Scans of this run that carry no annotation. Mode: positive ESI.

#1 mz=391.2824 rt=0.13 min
71.0368 [14],
113.0415 [30],
148.9208 [100],
166.8772 [18],
227.2420 [3],
261.0787 [17],
270.1228 [4],
277.2759 [3],
279.1518 [94],
331.0479 [4],
347.9299 [5],
355.0064 [5],
373.2720 [5],
374.0933 [4]

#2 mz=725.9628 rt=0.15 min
295.0620 [57],
297.1008 [31],
339.8983 [65],
351.4018 [100],
352.3704 [43],
585.9855 [32],
588.5778 [32],
598.4413 [42],
604.5130 [42],
627.4641 [52],
640.5104 [44],
707.8272 [37],
709.6962 [36],
721.2332 [39]

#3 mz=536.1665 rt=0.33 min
147.0661 [8],
149.0451 [57],
167.0553 [12],
217.9938 [5],
221.0843 [16],
223.0647 [10],
259.1301 [5],
281.0515 [86],
299.0622 [100],
326.9644 [10],
341.0183 [13],
344.9776 [20],
359.0296 [13],
415.0367 [63]

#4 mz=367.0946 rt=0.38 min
111.0585 [7],
139.0092 [7],
148.9789 [7],
177.0540 [7],
198.2166 [6],
263.1292 [11],
308.9915 [100],
321.0119 [15],
322.8810 [8],
331.2515 [9],
340.1249 [39],
349.3166 [22],
350.3371 [9],
361.8391 [10]

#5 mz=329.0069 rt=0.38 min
151.1798 [5],
168.9184 [6],
174.9904 [16],
177.0827 [13],
251.0096 [67],
252.9827 [100],
284.0570 [13],
285.0975 [13],
293.2068 [6],
295.1029 [7],
297.1630 [6],
302.8569 [6],
311.0731 [27],
312.1635 [18]

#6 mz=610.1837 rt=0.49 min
101.8542 [5],
149.0445 [7],
190.8554 [5],
221.0864 [15],
243.8186 [5],
252.8865 [5],
281.0518 [14],
285.0110 [12],
299.0616 [14],
355.0700 [100],
377.9882 [6],
411.0431 [5],
415.0393 [7],
489.0504 [7]

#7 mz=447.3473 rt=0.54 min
85.0623 [19],
114.0020 [5],
141.0363 [62],
195.0297 [6],
275.2047 [11],
289.1821 [38],
307.3219 [22],
331.1909 [7],
343.0149 [7],
359.1618 [6],
387.3112 [13],
429.0894 [21],
430.0000 [18],
431.1059 [100]

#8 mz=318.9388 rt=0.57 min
97.0230 [7],
183.1542 [9],
205.2133 [7],
208.9811 [6],
237.2180 [7],
242.0980 [10],
257.0114 [14],
259.1625 [18],
259.9888 [15],
264.2882 [7],
273.1393 [6],
275.8587 [10],
300.9827 [100],
301.8907 [37]

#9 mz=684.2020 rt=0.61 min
281.1234 [7],
295.2300 [6],
341.1352 [25],
355.2182 [27],
359.1287 [15],
392.9290 [5],
429.1435 [100],
488.4494 [5],
502.1451 [4],
552.1639 [5],
610.8835 [4],
658.0359 [7],
667.0457 [9],
667.8637 [5]

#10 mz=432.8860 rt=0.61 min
169.1207 [12],
208.8922 [28],
210.9441 [12],
261.2071 [12],
318.9194 [19],
320.9482 [56],
322.9199 [100],
362.1355 [13],
369.3520 [13],
373.1651 [28],
387.2989 [17],
414.3528 [46],
415.3223 [70],
416.3382 [54]

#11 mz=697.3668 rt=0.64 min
323.2491 [100],
340.0537 [42],
367.8176 [25],
538.9803 [18],
565.0692 [7],
593.5777 [22],
599.5410 [24],
636.4087 [6],
640.7873 [10],
659.0728 [9],
667.2056 [12],
678.7073 [16],
679.6085 [55],
680.3998 [55]

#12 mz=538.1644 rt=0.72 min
281.1012 [11],
282.8524 [16],
299.0458 [7],
301.0167 [11],
412.9102 [5],
444.8750 [3],
475.2216 [3],
478.0805 [3],
480.7101 [3],
496.1528 [3],
505.1582 [29],
516.2608 [4],
520.1600 [15],
521.2382 [100]

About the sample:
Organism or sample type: Homo sapiens
Mass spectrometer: LTQ Orbitrap Velos
Preparation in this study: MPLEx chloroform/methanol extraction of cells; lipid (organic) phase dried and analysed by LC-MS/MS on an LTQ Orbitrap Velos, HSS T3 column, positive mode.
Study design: Primary human lung fibroblasts were infected with recombinant MERS coronavirus (icMERS-CoV) or mock-infected, and cells were collected over a 0 to 48 h time course for lipidomics. The design compares infected with time-matched mock cells, with five replicates per condition.
Method: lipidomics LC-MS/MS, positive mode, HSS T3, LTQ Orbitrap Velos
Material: primary lung fibroblasts
Time: 24 h
Treatment: mock infection (no virus)
Project: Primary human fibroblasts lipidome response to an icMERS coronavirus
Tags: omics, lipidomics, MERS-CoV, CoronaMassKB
